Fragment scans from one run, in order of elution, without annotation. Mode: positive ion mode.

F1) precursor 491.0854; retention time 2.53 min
118.9945|14
120.0254|11
136.0146|220
137.0181|16
229.0587|999
230.0611|100
235.0460|102
236.0484|12
263.0294|42
344.0399|17

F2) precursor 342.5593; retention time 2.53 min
86.0531|997
87.0115|58
87.0587|49
102.0059|66
116.0169|58
133.0001|169
183.0716|102
185.0859|375
197.0440|52
211.0553|83
212.9964|490
213.0704|134
214.0026|56
214.0588|115
215.0488|324
216.0495|54
229.0590|194
230.0161|403
231.0716|47
243.0325|999
244.0335|82
340.0476|49

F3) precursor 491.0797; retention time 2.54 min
118.9931|10
120.0242|11
136.0133|129
217.0390|11
229.0562|999
230.0591|116
231.0610|11
235.0427|88
236.0463|15
245.0220|19
263.0266|44
344.0363|29

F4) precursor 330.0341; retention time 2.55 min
83.9996|124
84.0364|96
84.9839|74
86.0512|216
102.0041|76
115.0296|74
116.0152|201
120.0238|306
129.9897|101
141.0386|115
143.0526|244
147.9928|327
169.0213|178
171.0351|201
185.0852|60
194.0398|127
217.0381|414
218.0401|81
229.0548|112
245.0095|999
246.0104|60
268.0505|313

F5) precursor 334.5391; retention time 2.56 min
86.0515|401
87.9936|58
120.0235|48
125.0107|94
141.0351|82
156.0307|141
167.0061|143
177.0228|36
183.0298|43
183.0676|58
184.0237|128
194.9896|83
201.0334|999
202.0381|73
212.0087|548
213.0115|49
229.0161|74
229.0540|479
230.0572|65
239.0360|37
309.0127|105
326.0306|73

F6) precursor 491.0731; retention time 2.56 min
86.0507|142
116.0128|58
120.0233|117
136.0121|244
137.0142|32
155.0474|36
183.0289|27
183.0665|39
199.0214|57
200.0508|85
211.0482|34
217.0378|59
227.0036|37
229.0530|999
230.0564|107
235.0411|93
245.0211|38
246.0226|30
247.0209|36
263.0262|118
344.0324|106
374.0096|52

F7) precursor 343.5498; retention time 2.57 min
86.0496|22
112.0307|103
120.0215|97
127.0248|86
140.0137|24
142.0295|305
154.0249|21
155.0078|55
156.0214|178
157.0336|44
169.0294|140
183.0645|39
186.0490|112
197.0130|64
214.0320|293
215.0341|33
216.0341|35
217.0337|47
229.0508|999
230.0532|115
310.0611|22
311.0435|104

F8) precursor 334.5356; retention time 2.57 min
86.0507|336
120.0205|67
132.0355|67
141.0340|97
143.0499|50
156.0285|92
166.0088|58
167.0042|138
177.0220|35
183.0260|50
183.0654|52
184.0239|112
194.9866|72
201.0311|999
202.0328|97
212.0069|501
213.0082|52
229.0499|442
230.0523|76
264.0133|36
291.9959|39
309.0091|52

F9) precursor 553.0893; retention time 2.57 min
86.0499|63
125.9926|16
141.0340|29
155.0452|51
183.0275|33
195.0236|11
200.0471|118
201.0487|19
228.0308|54
229.0506|324
230.0530|39
325.0411|46
326.0617|999
327.0641|160
328.0662|19
553.0867|19

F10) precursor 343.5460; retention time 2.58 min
86.0490|67
112.0294|157
113.0134|29
116.0121|67
120.0204|105
127.0230|98
140.0119|23
142.0283|307
154.0222|24
155.0056|77
156.0205|151
157.0321|34
169.0276|172
183.0618|46
186.0472|132
197.0114|49
214.0299|288
215.0320|25
217.0313|83
229.0480|999
230.0511|118
311.0396|89

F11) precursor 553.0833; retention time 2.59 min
86.0497|46
98.0097|10
125.9915|17
141.0331|29
155.0420|49
183.0256|32
183.0638|11
195.0210|10
200.0457|136
201.0466|14
228.0291|60
229.0479|328
230.0503|36
325.0378|36
326.0583|999
327.0606|160
328.0629|17
553.0818|19

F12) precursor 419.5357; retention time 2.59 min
86.0498|61
120.0203|80
127.0223|72
132.9946|54
155.0060|218
183.0629|118
212.9880|141
217.0312|178
218.0353|37
230.0066|999
231.0087|117
240.0576|37
245.0139|133
246.0192|25
252.0190|115
302.0123|22
337.0689|342
338.0731|51
365.0517|274
366.0534|44
399.0209|135
400.0251|22

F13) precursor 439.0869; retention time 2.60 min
86.0484|280
87.0525|13
98.0073|34
116.0104|184
125.9913|35
183.0606|409
184.0635|51
211.0430|999
212.0458|104
213.0549|17
229.0452|277
230.0479|35
255.0504|15
296.0941|38
324.0764|624
325.0789|101
326.0552|323
327.0573|43
328.0594|10
342.0768|18
429.9870|14
439.0866|822

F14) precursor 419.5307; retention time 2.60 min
86.0484|50
120.0193|68
127.0220|80
132.9934|82
155.0041|220
183.0602|136
211.0454|23
212.9851|131
217.0299|231
218.0299|23
230.0035|999
231.0067|78
240.0565|36
245.0121|137
252.0145|65
302.0085|27
337.0652|354
338.0693|59
365.0465|281
366.0498|50
399.0174|142
400.0201|29

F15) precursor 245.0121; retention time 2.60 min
86.0482|11
91.0013|8
98.0080|85
99.0109|14
102.9985|25
120.0185|599
121.0203|50
125.0073|26
126.0151|17
130.9830|17
132.0365|7
137.0023|12
148.0014|8
152.9883|61
153.9979|271
154.9973|18
170.0150|15
172.0259|46
173.0295|8
189.0443|6
217.0301|66
245.0121|999

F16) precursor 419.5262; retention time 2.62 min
86.0473|118
120.0170|112
127.0204|114
132.9921|61
138.0526|26
155.0029|276
183.0588|103
212.9828|158
217.0269|249
218.0292|53
230.0016|999
230.9992|88
239.0133|23
240.0568|36
245.0089|167
252.0125|102
268.0356|23
337.0629|372
338.0647|36
365.0427|291
366.0431|44
399.0093|108

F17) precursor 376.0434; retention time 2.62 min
83.9964|20
86.0468|83
110.0122|21
116.0081|40
120.0175|332
121.0207|18
165.9994|15
183.0582|38
185.0754|14
211.0404|25
217.0281|177
218.0286|17
229.0428|999
230.0448|77
231.0424|14
244.0104|20
245.0092|184
246.0095|25
247.0270|16
251.0286|15
263.0052|13
376.0426|300

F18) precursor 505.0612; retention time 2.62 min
86.0477|66
116.0079|14
118.9864|20
136.0060|204
137.0078|18
183.0578|15
226.0072|14
229.0431|999
230.0013|39
230.0460|119
231.0477|13
249.0387|117
250.0388|15
277.0235|31

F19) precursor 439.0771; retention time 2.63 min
83.9949|13
86.0465|454
87.0495|18
98.0055|47
116.0071|219
120.0171|39
125.9871|36
183.0562|488
184.0599|52
185.0642|25
211.0385|999
212.0401|97
213.0523|58
229.0407|377
230.0444|32
296.0865|31
324.0689|591
325.0729|93
326.0484|361
327.0485|42
342.0712|19
439.0760|903

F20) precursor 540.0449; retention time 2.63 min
86.0462|272
101.0132|37
125.9867|45
141.0294|88
155.0359|141
183.0185|75
183.0571|155
195.0138|72
200.0383|753
201.0408|100
211.0370|80
215.0314|999
216.0331|112
228.0207|196
294.0360|59
308.0471|118
316.0305|90
325.0244|38
391.0428|37
409.0431|67
418.0364|63
537.0402|67

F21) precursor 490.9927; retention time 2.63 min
86.0452|51
103.9949|406
116.0078|315
120.0161|724
121.0179|49
136.0035|64
181.0048|69
201.0043|266
217.0237|230
228.9868|347
229.0406|294
244.0081|53
245.0064|257
263.0085|518
264.0103|59
357.9812|42
360.0158|329
361.0127|61
375.9849|943
376.9867|209
377.9807|44
490.9917|999

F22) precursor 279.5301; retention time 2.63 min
86.0462|51
98.0044|30
102.9966|51
120.0152|999
121.0199|95
125.9864|72
135.0331|109
151.9907|29
166.0010|481
167.0296|72
169.0496|39
171.0620|490
180.0089|28
182.0233|130
183.0389|209
184.0417|27
197.0272|81
198.9993|27
199.0443|436
200.0489|60
263.0076|83
264.0107|54

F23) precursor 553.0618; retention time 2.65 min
86.0457|44
98.0044|37
120.0151|21
125.9869|47
141.0281|27
155.0366|37
171.0609|54
183.0184|26
195.0132|24
199.0434|31
200.0374|83
228.0193|51
229.0394|239
230.0406|36
263.0080|459
325.0252|40
326.0456|884
327.0482|135
328.0498|21
360.0138|999
437.5173|26
553.0613|17

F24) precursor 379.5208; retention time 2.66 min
83.9944|248
101.9978|557
118.0219|999
120.0162|398
141.0284|123
143.0417|680
169.0107|199
169.0465|147
171.0249|565
183.0183|209
199.0055|270
217.0246|932
218.0257|112
226.9882|713
229.0026|339
245.0056|808
247.0060|105
268.0313|617
316.0096|98
326.0104|238
344.0121|864
345.0159|146

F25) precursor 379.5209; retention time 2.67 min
83.9949|251
86.0460|93
101.9973|439
118.0220|999
120.0160|371
141.0277|148
143.0424|634
169.0118|91
171.0245|473
183.0196|153
199.0078|287
217.0240|810
226.9880|605
229.0023|305
244.0061|111
245.0063|710
247.0041|99
268.0327|454
316.0051|95
326.0111|154
344.0119|690
345.0166|107

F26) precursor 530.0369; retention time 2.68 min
120.0159|67
127.0185|244
128.0210|17
155.0009|234
156.0036|17
183.0559|14
217.0240|15
229.0398|999
230.0423|114
245.0062|14
256.0177|12
274.0180|32
283.9980|30
302.0003|111
303.0025|16
371.0257|10
376.0377|75
377.0396|16
399.0060|37
512.0347|12
530.0369|166

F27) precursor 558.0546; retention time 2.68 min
98.0047|26
120.0165|13
125.9873|26
166.0008|10
167.0319|13
171.0614|37
195.0132|11
199.0425|33
229.0394|12
263.0075|309
264.0116|51
296.0506|20
360.0136|999
361.0171|215
362.0193|18

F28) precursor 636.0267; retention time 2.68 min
86.0463|76
116.0073|145
120.0160|275
136.0042|200
155.0015|31
183.0558|44
233.0117|505
233.0489|118
234.0132|56
244.0062|141
260.9930|572
261.0301|97
261.9977|72
278.9950|105
358.0346|127
359.0405|32
376.0010|999
377.0037|205
493.0395|64
494.0397|37
521.0200|116
636.0243|110

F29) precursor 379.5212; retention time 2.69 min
83.9956|262
101.9982|570
118.0225|999
120.0156|415
143.0421|656
146.9992|115
169.0101|121
171.0241|407
183.0178|223
185.0710|114
194.0224|93
197.0300|158
199.0069|230
217.0232|829
226.9891|514
229.0034|259
244.0107|144
245.0065|810
246.0094|141
268.0321|589
326.0109|271
344.0118|830

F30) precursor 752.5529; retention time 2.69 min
173.0394|143
183.0566|114
198.0235|143
199.0068|205
215.0305|999
216.0319|112
217.0242|155
226.0052|347
226.9881|150
229.0395|338
245.0037|110
339.9944|349
344.0114|323
453.0225|219
530.0375|293
588.0125|323
635.0378|134
636.0286|123
638.0342|118
653.0391|649
654.0451|189
748.9683|137

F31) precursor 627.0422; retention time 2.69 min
86.0458|29
116.0064|37
120.0153|73
127.0187|145
155.0014|301
183.0548|48
217.0238|148
229.0399|544
229.9987|51
230.0436|50
240.0511|32
244.0068|40
245.0033|67
263.0070|28
286.0338|134
360.0123|78
365.0365|41
383.0408|806
384.0424|152
399.0072|61
530.0344|84
627.0419|999

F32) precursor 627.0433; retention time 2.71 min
116.0071|63
120.0165|53
127.0181|133
155.0004|264
156.0038|36
183.0549|46
215.0295|32
217.0249|126
228.0201|30
229.0403|454
229.9969|34
230.0423|56
244.0077|32
245.0036|67
263.0091|43
286.0335|170
360.0157|93
383.0407|616
384.0427|122
399.0077|35
530.0357|60
627.0424|999

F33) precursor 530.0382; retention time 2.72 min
86.0464|15
120.0155|85
127.0186|297
128.0208|21
155.0009|265
156.0021|24
183.0578|20
217.0234|12
229.0399|999
230.0422|122
245.0071|16
256.0184|19
274.0193|33
283.9984|45
302.0001|128
302.9994|23
371.0245|19
376.0394|78
377.0421|13
399.0065|48
513.0266|12
530.0370|156

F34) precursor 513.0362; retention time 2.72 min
83.9961|77
86.0466|79
98.0044|46
116.0070|55
120.0162|147
125.9878|60
167.0320|39
171.0618|288
195.0130|62
199.0436|172
217.0237|153
226.9880|61
229.0399|37
244.9917|999
245.9933|133
292.0208|45
318.0248|31
342.0126|147
455.0421|127
456.0455|32
472.0630|71
486.0341|34

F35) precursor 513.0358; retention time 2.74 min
83.9956|73
86.0464|97
116.0071|95
120.0165|269
125.9876|105
167.0359|49
171.0619|315
195.0130|47
199.0425|166
200.0466|45
217.0246|198
226.9888|51
229.0400|48
244.9913|999
245.9958|135
292.0186|69
342.0114|128
343.0176|47
455.0423|138
456.0510|44
472.0585|59
486.0377|48

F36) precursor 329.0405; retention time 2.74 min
86.0440|140
98.0033|111
120.0161|655
165.9999|442
169.0467|250
171.0612|907
184.0461|607
197.0287|421
198.0364|237
199.0008|95
199.0420|999
200.0557|95
245.0134|110
263.0095|411
264.0134|129
280.0652|157
296.0512|466
297.0485|116
298.0660|746
299.0641|102
324.0288|202
326.9932|79

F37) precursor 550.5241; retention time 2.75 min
86.0469|56
116.0080|69
120.0162|39
127.0196|59
132.9898|72
136.0036|256
155.0007|162
183.0554|93
211.0372|35
212.9816|77
217.0254|124
229.0392|46
229.9984|999
230.9991|114
235.0279|113
245.0056|72
252.0098|57
263.0076|94
326.0508|62
337.0578|96
360.0151|50
365.0392|190

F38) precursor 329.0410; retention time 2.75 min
86.0456|155
98.0054|166
116.0064|208
120.0152|516
124.9828|127
165.9982|254
167.9837|176
169.0480|328
171.0615|999
184.0449|551
199.0472|438
200.0119|180
229.0400|131
263.0101|357
280.0756|222
281.0055|152
282.0136|141
283.3326|134
296.0515|300
298.0623|169
310.0680|152
326.9914|187

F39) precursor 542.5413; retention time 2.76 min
86.0468|131
98.0058|70
116.0085|73
119.0185|108
120.0154|83
169.0473|174
183.0589|73
195.0119|69
197.0271|264
211.9974|72
215.0322|194
229.0395|147
229.9985|211
263.0093|459
264.0104|84
296.0500|106
331.0020|135
360.0152|999
361.0183|183
363.0357|66
397.0493|68
496.0680|66

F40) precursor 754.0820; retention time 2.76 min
125.9877|57
169.0471|558
170.0493|63
195.0159|47
197.0291|626
198.0309|63
229.0414|35
263.0095|586
264.0119|102
294.0343|52
296.0513|366
297.0548|49
344.0128|41
360.0156|999
361.0166|177
393.0572|30
395.0702|145
459.0345|64
492.0734|30
588.0146|37
751.0002|34
754.0820|707

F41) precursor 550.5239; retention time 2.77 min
86.0463|176
110.0174|102
116.0075|240
120.0141|174
132.9906|101
136.0033|311
155.0020|220
183.0544|271
211.0368|141
215.0277|188
217.0240|155
226.0420|123
229.0394|462
229.9970|999
230.9863|356
235.0236|151
244.0080|129
263.0089|181
326.0443|387
337.0568|101
360.0175|137
365.0410|214

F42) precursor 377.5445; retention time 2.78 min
86.0479|224
116.0090|93
120.0150|332
121.0193|170
141.0296|92
166.0030|262
169.0457|719
197.0285|796
198.0306|233
210.9993|238
217.0238|110
229.0289|126
245.0079|169
247.0405|95
263.0099|610
279.0340|115
294.0424|106
296.0512|999
298.0522|103
360.0100|251
361.0255|169
367.0903|160

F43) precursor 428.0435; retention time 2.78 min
86.0480|307
116.0086|178
169.0469|268
171.0246|396
197.0302|361
199.0099|527
211.9893|120
215.0349|254
229.0395|292
234.9911|130
244.0123|134
263.0090|999
264.0121|187
279.0434|113
296.0503|150
297.0381|264
298.0301|511
360.0188|425
361.0216|134
395.0720|314
397.0510|639
398.0541|125

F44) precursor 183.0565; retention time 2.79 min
81.0196|12
85.0148|104
86.0462|12
90.8963|23
94.9610|11
96.9180|12
100.0224|11
101.0167|11
107.8896|12
119.0245|12
125.0025|14
127.0517|12
132.8970|11
149.0517|12
156.0213|15
156.0583|999
157.0596|99
159.8889|48
161.0174|41
168.9730|13
183.0570|277

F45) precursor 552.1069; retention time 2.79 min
86.0473|140
98.0062|43
116.0089|18
125.9881|28
183.0565|214
184.0585|48
211.0388|313
212.0413|32
215.0310|17
229.0403|999
230.0431|108
231.0477|22
263.0092|16
306.0701|17
308.0482|20
324.0688|313
325.0729|62
326.0506|37
342.0703|115
421.0761|50
439.0796|89
552.1073|862

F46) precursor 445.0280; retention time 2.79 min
86.0464|75
116.0065|42
120.0160|95
127.0181|99
136.0042|999
137.0058|53
155.0004|167
217.0247|307
229.0415|616
230.0441|80
235.0282|578
236.0269|43
245.0070|230
263.0099|174
286.0359|129
360.0169|44
365.0412|46
371.0315|43
383.0431|624
384.0434|86
399.0077|348
400.0130|53

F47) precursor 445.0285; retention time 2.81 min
86.0479|65
116.0067|38
120.0157|141
127.0196|82
136.0041|999
137.0085|139
155.0013|241
217.0248|203
218.0292|44
229.0404|590
230.0440|59
235.0270|559
236.0310|108
245.0070|172
252.0096|44
263.0092|158
286.0363|163
360.0127|62
383.0439|522
384.0444|89
399.0077|275
400.0097|63

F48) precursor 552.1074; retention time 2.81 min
86.0476|152
98.0057|28
116.0085|20
155.0778|23
183.0572|296
184.0592|58
211.0385|355
212.0406|23
215.0311|25
229.0410|999
230.0441|126
296.0885|26
306.0705|20
324.0705|252
325.0692|48
326.0453|45
342.0724|114
421.0772|29
439.0763|103
440.0866|22
550.4999|74
552.1078|895

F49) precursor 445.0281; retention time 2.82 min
86.0452|117
120.0182|125
127.0208|165
136.0051|999
137.0057|92
155.0016|130
183.0568|71
217.0264|218
229.0395|564
230.0442|54
235.0286|513
236.0305|125
245.0092|122
246.0081|54
263.0067|174
264.0110|61
286.0359|221
360.0145|56
383.0412|393
384.0432|108
399.0086|370
400.0188|56

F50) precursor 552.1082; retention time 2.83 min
86.0463|171
116.0063|39
127.0191|45
136.0032|35
183.0572|220
184.0635|35
211.0376|237
229.0415|999
229.9991|121
230.0461|68
263.0131|34
306.0766|51
324.0691|210
325.0695|50
326.0515|92
342.0671|56
360.0203|36
405.9766|51
439.0815|54
500.9991|57
550.4957|156
552.1070|633

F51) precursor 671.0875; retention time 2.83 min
120.0163|57
125.9884|14
171.0611|21
199.0434|20
217.0255|70
218.0275|13
229.0421|10
245.0093|52
263.0101|31
279.0331|41
296.0509|31
342.0155|13
360.0164|103
361.0191|23
376.0390|46
473.0465|999
474.0494|280
475.0542|29
671.0859|84

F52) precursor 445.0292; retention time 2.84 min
86.0467|187
116.0084|151
118.0218|80
120.0160|142
129.9798|63
136.0050|999
155.0003|76
168.0145|65
169.0440|72
183.0606|65
217.0225|129
229.0422|433
230.0404|76
235.0274|405
245.0066|199
263.0143|90
286.0399|98
331.9962|65
341.9898|60
383.0414|273
399.0027|142
438.0552|76

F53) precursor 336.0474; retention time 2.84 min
86.0480|255
115.0605|73
120.0161|999
121.9282|82
132.0248|143
167.0305|107
171.0589|191
182.0278|96
183.0409|321
183.9322|73
185.0725|86
195.0157|387
199.0393|223
201.0267|150
237.0127|89
245.0076|89
245.0259|82
261.9666|77
294.0453|98
296.0521|125
317.9323|75
319.3335|89

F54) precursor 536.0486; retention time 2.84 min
83.9934|17
86.0459|49
98.0020|17
167.0264|19
183.0202|34
194.0194|18
195.0151|47
211.0472|19
215.0314|27
226.0067|19
228.0186|17
229.0424|344
230.0452|39
244.0051|16
245.0146|22
308.0122|41
326.0484|999
327.0493|134
328.0529|21
336.0092|18
391.0408|16
532.9912|36

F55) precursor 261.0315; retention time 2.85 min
83.0040|35
86.0472|183
103.0023|72
105.0150|95
114.0318|30
120.0161|916
120.0378|39
121.0202|32
124.9668|37
129.9999|44
132.0114|74
177.0135|32
188.0480|280
216.0282|41
224.9970|41
233.0072|33
233.0507|136
234.0550|73
248.9797|63
253.0235|31
258.9871|34
261.0310|999

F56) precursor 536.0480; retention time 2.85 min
86.0446|45
116.0079|58
120.0140|27
125.9889|29
167.0332|38
169.0390|28
183.0204|45
195.0150|46
200.0397|38
215.0332|103
229.0407|248
230.0238|26
230.0447|44
244.0063|35
283.9842|27
308.0085|66
326.0481|999
327.0519|221
340.9857|26
417.9894|26
516.0236|40
533.0129|57

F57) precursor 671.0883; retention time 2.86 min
120.0171|97
125.9852|49
195.0167|45
217.0274|118
218.0259|32
229.0402|78
244.0110|46
245.0091|60
263.0092|209
264.0086|54
279.0328|100
296.0573|33
341.0185|39
342.0166|45
360.0163|999
361.0160|196
376.0365|48
459.0409|50
473.0468|861
474.0498|214
475.0515|38
671.0909|102

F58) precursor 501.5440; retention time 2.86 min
86.0477|483
116.0070|73
120.0168|223
127.0218|165
136.0056|693
155.0019|298
183.0547|107
185.0707|360
213.0546|301
214.0576|112
216.0390|80
217.0251|135
229.0417|999
230.0448|98
245.0117|115
286.0359|158
358.0359|83
383.0463|583
384.0491|99
399.0105|228
407.9937|102
500.0155|84

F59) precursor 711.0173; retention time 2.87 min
103.9978|207
120.0164|271
183.0624|224
211.0449|415
229.0388|555
230.0039|512
244.0105|508
297.0190|241
307.9943|190
326.0461|220
327.0511|190
331.0153|241
341.0224|262
360.0157|296
428.0080|999
429.0068|343
482.0022|203
498.5184|199
554.5511|190
575.0049|216
663.0095|229
698.0578|190

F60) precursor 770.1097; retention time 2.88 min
86.0483|33
120.0173|183
125.9890|45
169.0444|37
171.0621|150
195.0115|56
199.0458|128
217.0266|133
245.0063|186
263.0047|56
279.0338|129
326.0536|37
342.0104|63
360.0172|151
361.0229|44
376.0425|149
473.0475|999
474.0490|380
475.0523|44
572.0660|93
573.0626|41
770.1068|490

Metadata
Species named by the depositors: Homo sapiens
Instrument: maXis
Sample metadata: strain: Actinomyces gerencseriae F0344; extract: SPE, 100% methanol elution; material: culture supernatant; medium: tryptic soy broth; method: C18 reverse phase, positive ESI, maXis Impact HD; setting: aerobic
Dataset: HMP cultures full set
